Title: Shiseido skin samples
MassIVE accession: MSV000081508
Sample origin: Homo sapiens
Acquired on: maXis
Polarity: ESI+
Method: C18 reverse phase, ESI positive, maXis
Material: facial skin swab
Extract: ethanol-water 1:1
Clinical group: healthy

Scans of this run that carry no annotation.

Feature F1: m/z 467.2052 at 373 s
121.065 38
157.008 29
177.109 29
190.046 28
198.963 90
220.162 40
242.955 43
277.279 40
311.091 143
327.214 33
330.887 41
335.122 28
355.077 250
385.293 156
386.289 38
411.297 44
415.272 37
467.204 999

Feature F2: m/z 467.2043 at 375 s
133.088 45
171.104 57
177.118 67
190.053 48
198.965 119
203.117 50
227.145 51
242.952 199
262.244 44
269.919 46
311.092 150
312.090 115
323.186 51
355.079 137
356.087 68
385.296 73
386.291 48
467.205 999

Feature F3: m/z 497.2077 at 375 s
210.957 145
233.066 66
239.098 141
250.920 74
272.960 260
275.115 345
276.121 100
283.182 80
285.099 78
293.126 283
323.085 166
385.076 99
403.092 279
429.835 67
461.192 66
476.269 72
479.221 81
497.209 999

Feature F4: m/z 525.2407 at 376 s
145.099 53
177.111 76
233.075 60
249.080 49
261.171 158
313.206 70
331.215 78
375.247 53
401.262 68
419.266 108
421.293 45
445.290 249
446.285 56
505.670 50
508.003 57
512.625 53
522.312 44
525.242 999

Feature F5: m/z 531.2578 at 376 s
89.059 106
98.983 104
239.143 103
249.067 87
249.089 89
251.078 87
299.053 106
321.253 89
398.856 106
420.875 125
423.200 117
451.373 318
452.359 218
493.370 117
507.498 261
529.239 92
529.363 321
531.255 999

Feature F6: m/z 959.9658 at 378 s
137.057 123
157.059 141
220.980 158
401.260 121
412.875 143
482.824 136
569.280 324
575.339 124
715.084 134
764.027 151
778.889 176
830.472 124
877.494 279
925.153 134
955.600 126
957.624 348
957.974 185
959.971 999

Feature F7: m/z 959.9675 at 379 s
241.172 169
322.864 126
408.872 156
413.211 138
466.537 228
499.264 149
515.354 138
556.288 118
569.264 190
577.330 138
619.306 133
653.261 176
720.012 131
732.860 144
790.001 129
956.580 138
957.983 142
959.968 999

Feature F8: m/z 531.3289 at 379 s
133.083 282
235.093 227
277.118 273
360.871 229
386.976 217
401.279 268
445.295 224
451.365 999
452.370 234
454.944 340
476.262 294
482.815 241
493.053 270
498.492 323
498.979 270
521.268 263
529.345 936
529.820 454

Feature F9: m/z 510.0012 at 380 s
127.111 254
227.062 249
227.193 436
229.084 256
246.927 218
262.122 274
283.121 223
303.676 276
321.955 226
339.286 292
429.311 370
451.493 276
483.250 223
498.488 251
499.156 276
507.306 411
507.499 999
508.327 520

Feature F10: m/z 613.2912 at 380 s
188.110 29
189.044 31
207.054 54
233.071 148
233.184 26
243.159 28
251.081 99
287.183 38
304.108 36
331.209 46
364.845 30
375.240 32
381.165 28
401.252 39
533.341 153
534.339 46
561.499 26
613.293 999

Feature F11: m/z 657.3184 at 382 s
147.087 63
189.042 96
207.053 55
233.070 70
251.082 111
259.086 52
269.184 43
277.102 43
375.248 51
401.247 42
458.816 57
533.338 56
561.395 915
562.396 225
563.398 52
577.372 103
578.379 60
657.318 999

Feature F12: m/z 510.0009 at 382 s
133.084 302
304.892 344
335.136 383
338.926 269
342.925 305
353.851 359
364.783 419
391.300 245
442.486 254
451.490 281
461.234 302
462.970 359
495.417 272
498.489 598
507.361 305
507.503 999
508.004 248
508.338 598

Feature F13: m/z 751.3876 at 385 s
341.271 20
369.730 20
481.802 24
573.269 22
597.761 21
631.443 107
632.439 44
633.451 22
647.443 19
649.447 25
650.459 24
651.465 20
665.386 25
671.505 30
672.487 22
711.953 22
749.500 35
751.387 999

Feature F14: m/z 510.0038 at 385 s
144.077 293
181.055 341
203.163 195
238.146 207
273.101 228
275.951 209
353.229 204
356.212 195
386.469 267
406.064 279
468.295 238
495.381 363
498.496 488
500.487 197
501.944 207
507.333 365
507.505 999
508.001 476

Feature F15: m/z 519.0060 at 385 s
111.084 268
177.122 345
205.123 253
235.157 227
259.164 291
263.084 258
271.263 281
301.210 238
305.851 314
314.893 238
359.187 245
370.792 243
395.476 258
415.175 248
498.499 417
507.502 258
510.007 235
517.371 999

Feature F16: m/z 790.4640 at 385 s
133.087 74
265.138 78
280.238 86
326.865 94
400.822 78
435.140 68
547.278 74
549.023 70
553.240 69
605.706 91
619.706 100
693.475 999
693.787 94
694.469 550
694.527 185
703.892 71
774.456 80
785.252 83

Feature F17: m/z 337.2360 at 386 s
145.124 122
181.076 74
224.912 72
237.143 19
251.902 87
261.139 56
290.882 66
295.116 41
301.060 83
308.877 72
319.226 21
324.694 106
329.883 54
335.214 43
337.233 999

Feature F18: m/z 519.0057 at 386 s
127.150 181
187.107 165
221.005 149
249.042 155
342.144 185
395.996 167
404.495 139
417.236 185
439.256 158
449.200 162
451.486 245
498.493 348
507.496 999
508.002 244
508.491 139
511.824 167
517.306 170
517.364 427

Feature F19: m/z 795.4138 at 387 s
377.232 68
404.267 76
406.202 79
433.113 71
478.333 74
592.721 61
598.654 80
633.456 73
659.823 66
676.471 76
678.247 119
693.469 61
695.476 66
699.859 95
757.070 71
770.579 63
793.109 71
795.414 999

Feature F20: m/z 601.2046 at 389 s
123.112 54
144.078 63
177.111 44
225.124 43
274.093 44
303.288 56
343.853 44
343.977 52
381.090 125
415.249 111
441.208 46
459.819 48
479.169 171
522.810 44
563.328 57
583.426 50
599.638 47
601.203 999

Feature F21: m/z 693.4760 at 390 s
153.088 25
226.152 19
243.162 39
315.210 22
345.214 19
373.260 19
423.257 22
424.185 18
477.236 22
503.299 18
583.308 19
660.451 19
672.739 18
676.432 24
691.247 31
691.424 40
691.454 32
693.475 999

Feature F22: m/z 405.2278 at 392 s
89.057 35
191.062 37
195.110 40
239.149 111
241.941 42
270.918 33
285.136 30
285.190 49
292.923 31
307.277 48
321.199 32
325.271 999
326.274 229
396.172 34
403.232 31

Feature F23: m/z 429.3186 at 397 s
121.100 346
171.071 207
230.164 245
299.841 285
311.282 207
319.084 309
324.322 999
325.329 459
328.180 316
331.199 248
352.203 299
396.282 285
410.321 282
413.180 438
418.257 391
419.656 391
421.222 340
427.403 401

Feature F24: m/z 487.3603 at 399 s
85.104 17
117.090 23
133.092 19
160.118 13
161.132 13
175.129 14
195.036 14
215.152 20
231.180 14
303.826 25
310.905 16
313.276 16
314.187 13
366.299 21
400.732 15
417.157 16
420.335 14
487.359 999

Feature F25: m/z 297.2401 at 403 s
123.114 112
126.037 155
133.101 96
179.177 76
191.178 101
236.237 41
255.041 32
261.103 90
269.113 68
271.935 98
279.263 53
279.881 88
281.244 62
282.079 127
282.270 102
283.896 16
297.239 999

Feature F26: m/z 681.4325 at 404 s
135.105 48
262.183 48
263.142 59
340.389 60
351.255 55
363.140 56
364.259 53
371.233 69
458.534 69
493.325 79
500.329 49
544.210 66
558.417 50
677.344 47
678.372 167
679.350 182
679.484 52
681.434 999

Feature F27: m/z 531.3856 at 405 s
97.100 83
133.096 56
228.879 59
301.883 65
302.174 60
307.224 70
323.844 68
359.346 58
383.327 66
384.157 55
417.999 63
420.990 56
453.448 109
507.493 111
510.006 76
510.509 62
510.685 60
531.383 999

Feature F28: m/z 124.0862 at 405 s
86.992 98
124.086 999

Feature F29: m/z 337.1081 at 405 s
125.023 117
188.913 105
207.059 60
261.121 118
282.857 81
300.994 63
309.164 59
309.184 94
318.904 112
322.015 119
337.105 999

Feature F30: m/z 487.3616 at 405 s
99.078 125
109.103 123
196.939 103
226.892 94
259.100 98
294.168 106
298.175 111
320.224 99
356.262 88
360.376 121
380.869 125
387.854 94
388.302 92
399.136 90
439.032 94
468.226 98
485.342 155
487.358 999

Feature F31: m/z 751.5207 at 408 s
107.083 12
168.028 15
305.158 13
349.711 12
395.831 10
421.352 15
426.235 11
527.220 11
559.135 13
565.368 10
582.808 10
587.324 12
637.292 12
683.470 11
693.352 11
730.419 15
749.484 24
751.516 999

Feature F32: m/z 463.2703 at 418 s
201.124 34
253.187 30
271.198 37
289.201 78
298.273 32
315.224 60
325.269 37
359.256 60
365.299 131
366.319 45
369.300 47
379.998 33
383.310 999
384.315 131
385.267 30
385.317 68
403.272 138

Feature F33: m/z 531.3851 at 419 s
233.116 29
303.182 125
330.211 33
375.273 40
387.240 33
423.253 47
435.365 34
452.400 34
461.396 39
465.212 33
470.454 34
471.237 104
472.246 75
480.494 32
498.501 62
507.995 42
529.355 61
531.386 999

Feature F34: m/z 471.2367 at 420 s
121.102 21
135.081 26
142.944 26
197.008 24
239.079 24
275.193 23
323.246 17
355.264 19
360.379 21
388.298 20
389.281 20
391.288 19
391.333 23
394.323 22
435.714 27
469.217 72
469.254 18
471.238 999

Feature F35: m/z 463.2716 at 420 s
89.055 47
133.092 43
236.116 48
251.166 55
271.194 42
287.193 44
289.204 102
290.216 40
293.223 46
359.247 107
365.305 83
369.305 69
383.312 999
384.322 178
385.323 84
403.365 45
461.282 64
463.270 80

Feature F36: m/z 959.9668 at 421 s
137.108 115
175.131 123
220.135 145
347.210 138
403.222 133
466.265 113
472.225 151
515.266 120
656.751 126
675.294 112
750.157 206
762.924 161
790.545 157
795.349 125
849.574 122
957.495 222
958.145 119
959.964 999

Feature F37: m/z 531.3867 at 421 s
133.089 761
151.106 331
232.174 352
238.965 359
313.198 338
319.193 306
404.491 277
409.235 270
415.298 366
427.325 316
435.387 267
442.020 352
457.278 260
471.244 441
507.501 999
508.498 263
519.504 398
529.356 615

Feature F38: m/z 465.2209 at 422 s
95.089 142
99.047 154
223.064 179
238.206 105
287.189 278
297.083 154
299.054 125
299.899 135
309.934 117
359.869 124
369.319 103
370.303 124
377.253 142
377.831 121
383.313 139
387.168 112
403.278 112
465.215 999

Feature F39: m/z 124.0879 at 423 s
113.202 30
124.087 999

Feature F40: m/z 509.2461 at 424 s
168.977 61
253.184 144
271.196 92
289.204 126
290.211 63
315.226 122
334.904 68
341.233 58
359.242 66
403.272 166
429.290 76
429.313 54
430.301 105
447.299 225
489.502 68
507.344 112
507.498 151
509.246 999

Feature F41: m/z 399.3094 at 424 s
138.090 69
149.024 999
150.030 46
167.036 73
224.068 62
233.115 125
239.092 50
240.103 453
250.084 62
252.066 104
266.083 295
267.091 151
268.097 253
269.101 111
285.100 42
296.124 204
369.194 116
399.309 185

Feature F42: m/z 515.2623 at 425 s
107.008 35
133.087 33
148.067 30
221.140 31
239.143 30
259.074 31
273.151 40
319.046 25
378.958 29
400.821 37
410.772 39
411.316 41
435.359 75
436.368 95
447.745 27
495.299 28
513.382 31
515.264 999

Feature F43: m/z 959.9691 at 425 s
117.091 236
299.199 197
302.232 151
307.148 170
403.284 163
414.334 286
471.221 213
509.236 174
515.257 163
536.770 247
559.291 419
647.351 172
721.792 188
753.390 163
791.541 156
908.690 170
957.988 195
959.971 999

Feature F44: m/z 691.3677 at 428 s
193.121 18
265.102 20
287.150 16
313.186 18
337.385 17
407.172 26
435.313 17
483.365 18
519.779 17
571.417 117
572.425 33
578.607 17
646.439 17
672.897 24
688.521 19
689.409 16
689.753 28
691.367 999

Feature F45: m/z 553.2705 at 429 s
215.065 55
215.141 61
233.084 94
253.188 77
267.144 51
271.192 105
283.265 84
290.203 56
315.221 116
316.223 50
341.231 94
429.289 112
429.462 48
473.314 264
474.325 92
489.268 50
536.995 72
553.274 999

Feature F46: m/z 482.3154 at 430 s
117.091 511
153.064 374
165.131 431
177.126 459
177.145 502
193.126 346
222.910 312
254.136 426
267.106 294
271.078 284
285.274 294
369.253 355
402.223 388
405.356 341
465.345 511
479.327 355
479.891 350
482.319 999

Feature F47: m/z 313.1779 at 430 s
127.154 70
217.033 36
236.028 46
238.054 35
238.223 75
279.076 61
293.174 63
293.210 59
297.277 42
310.678 18
311.187 16
311.260 78
313.179 999

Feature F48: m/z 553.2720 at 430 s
177.095 47
177.116 42
215.044 44
219.137 42
233.068 138
251.083 53
251.161 43
261.114 58
271.192 45
283.261 124
297.209 53
314.178 42
341.869 66
360.249 52
403.274 45
447.296 65
473.318 311
553.272 999

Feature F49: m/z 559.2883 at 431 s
133.085 102
197.233 39
241.102 32
267.202 33
329.232 44
401.277 32
439.329 61
443.334 39
463.266 34
479.386 84
480.393 42
525.291 39
541.379 31
543.354 38
557.260 32
557.359 34
557.423 49
559.291 999

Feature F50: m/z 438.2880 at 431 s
89.060 111
97.065 205
118.094 113
133.085 101
135.117 167
154.139 99
201.154 112
229.078 91
255.123 150
268.193 107
272.158 155
297.237 92
354.272 124
381.326 108
401.320 102
435.282 105
436.282 109
438.289 999

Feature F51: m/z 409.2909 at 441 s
133.087 137
169.192 113
195.129 210
224.096 82
227.234 256
239.148 130
247.078 79
289.074 91
313.106 122
321.008 101
357.228 75
385.719 88
391.287 137
391.348 464
392.346 107
393.006 82
393.364 133
409.295 999

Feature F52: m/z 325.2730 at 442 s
115.073 168
190.876 148
226.163 90
236.842 44
267.276 79
285.918 165
289.193 93
296.149 151
298.112 155
299.678 116
311.067 63
318.659 155
325.272 999

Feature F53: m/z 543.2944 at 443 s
173.122 33
197.134 51
211.942 39
228.136 37
257.088 40
313.210 37
365.295 57
423.345 180
424.341 69
447.271 40
453.340 44
486.760 35
498.488 46
503.659 46
526.361 50
527.999 49
541.344 57
543.291 999

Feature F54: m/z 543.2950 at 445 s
143.113 43
215.179 40
218.931 31
222.151 44
311.137 33
365.306 77
423.343 328
424.349 74
439.340 41
481.282 33
482.493 34
485.256 50
498.499 34
526.047 27
526.501 30
540.350 31
541.448 33
543.294 999

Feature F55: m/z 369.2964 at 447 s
123.047 392
184.072 321
188.986 306
190.998 235
284.116 329
300.156 78
301.003 125
302.884 200
333.839 235
345.147 274
359.395 419
367.237 368
367.290 647
369.292 999

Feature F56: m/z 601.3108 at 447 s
82.071 68
162.991 75
237.222 66
259.041 62
273.203 82
283.173 78
315.103 109
327.285 68
337.242 74
471.191 68
499.258 75
502.251 76
527.228 87
543.307 72
544.289 122
599.412 306
599.471 68
601.312 999

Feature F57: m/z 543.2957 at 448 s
209.152 42
311.144 36
337.175 39
339.289 59
365.303 42
367.338 41
369.220 48
371.234 55
387.203 39
423.343 227
424.348 44
461.285 51
501.152 35
541.268 63
541.355 37
541.381 37
541.443 35
543.292 999

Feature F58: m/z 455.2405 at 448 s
107.081 80
125.063 111
142.938 446
173.073 141
228.194 76
232.852 121
238.065 78
241.129 73
241.184 96
246.173 90
255.268 116
257.244 79
265.169 97
315.227 87
316.190 134
319.177 112
453.344 286
455.245 999

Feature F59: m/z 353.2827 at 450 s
105.069 823
205.052 851
233.120 999
282.937 814
290.918 731
311.132 629
313.290 601
331.891 148
335.308 814
351.237 462
353.283 620

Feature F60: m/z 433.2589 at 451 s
138.110 101
150.028 130
174.108 88
185.137 77
229.143 138
248.084 144
274.065 73
300.279 121
313.281 92
315.263 101
333.088 66
341.299 94
353.305 999
354.305 260
410.769 67
413.270 64
431.258 87
433.265 120

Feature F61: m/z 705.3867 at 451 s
117.085 35
139.052 49
233.064 29
291.204 33
393.206 31
443.312 33
451.239 30
456.360 40
472.004 33
508.286 27
569.314 42
585.441 178
586.437 84
625.417 39
626.429 39
669.754 34
703.433 71
705.382 999

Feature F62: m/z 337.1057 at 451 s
228.851 129
229.053 146
253.253 53
256.160 166
317.193 98
335.329 114
337.108 999

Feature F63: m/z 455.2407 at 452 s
90.054 123
133.106 118
142.934 119
162.910 87
234.063 107
243.205 100
257.244 80
282.128 140
299.261 80
307.205 126
335.297 136
366.990 99
381.901 72
414.266 84
437.352 69
452.326 137
453.321 107
455.242 999

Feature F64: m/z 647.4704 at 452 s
97.063 23
157.096 24
175.138 25
178.121 32
185.134 30
227.163 27
233.180 42
285.023 27
289.028 25
308.173 26
345.205 30
349.207 28
364.129 30
369.216 33
449.703 33
601.358 26
617.425 62
647.471 999

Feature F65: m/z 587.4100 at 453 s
182.090 132
260.055 101
267.187 109
297.167 103
331.308 87
342.220 83
377.219 105
379.293 103
402.234 137
405.140 104
419.132 103
481.337 136
483.367 85
516.720 95
529.255 89
530.275 119
585.387 252
587.403 999

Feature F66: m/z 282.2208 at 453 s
220.935 999
223.097 605

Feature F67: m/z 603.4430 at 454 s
133.090 22
185.126 20
217.194 30
245.092 24
345.242 20
347.241 29
381.323 30
396.286 22
445.295 22
447.295 21
448.295 23
503.323 27
531.381 39
532.380 21
538.995 29
573.397 114
574.400 37
603.444 999

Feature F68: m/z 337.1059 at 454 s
97.097 52
174.177 91
183.946 104
281.103 297
317.254 112
335.236 99
335.293 154
337.108 999

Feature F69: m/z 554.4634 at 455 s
97.068 233
133.084 364
135.077 221
175.146 215
178.115 288
195.122 265
227.233 329
285.270 265
293.195 268
312.196 300
325.174 300
343.313 274
471.357 437
472.371 670
537.452 405
538.455 338
538.494 230
554.461 999

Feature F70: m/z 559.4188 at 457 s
103.054 163
183.063 110
243.172 107
245.091 110
254.037 137
283.191 169
301.219 192
317.210 119
372.256 106
397.292 110
420.953 131
477.804 145
487.358 118
529.366 531
530.372 175
556.433 119
557.399 104
559.422 999

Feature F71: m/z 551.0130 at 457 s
117.960 103
133.976 97
177.115 135
252.060 110
253.074 115
310.895 124
331.208 211
350.917 102
371.103 205
453.951 113
471.366 999
472.363 283
472.400 147
527.993 115
537.003 257
538.998 120
549.269 113
549.402 173

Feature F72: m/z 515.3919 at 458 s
179.113 41
194.139 31
267.113 30
280.160 41
284.110 41
300.891 33
335.881 38
347.221 39
363.277 31
431.303 29
443.336 102
444.321 41
467.805 33
485.341 153
497.967 32
512.358 33
513.358 110
515.395 999

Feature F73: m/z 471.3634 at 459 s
123.078 63
126.097 54
191.176 35
194.902 37
222.068 41
257.096 67
299.277 43
391.349 53
423.281 84
428.872 53
436.350 63
437.342 38
449.009 31
451.473 47
454.368 59
464.756 42
469.363 102
471.368 999

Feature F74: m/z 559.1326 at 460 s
89.058 183
123.040 203
127.156 242
207.164 183
245.147 166
277.171 244
287.013 177
303.157 166
367.323 146
400.223 192
463.386 175
466.264 188
477.159 140
516.453 179
555.082 144
556.437 133
557.394 277
559.134 999
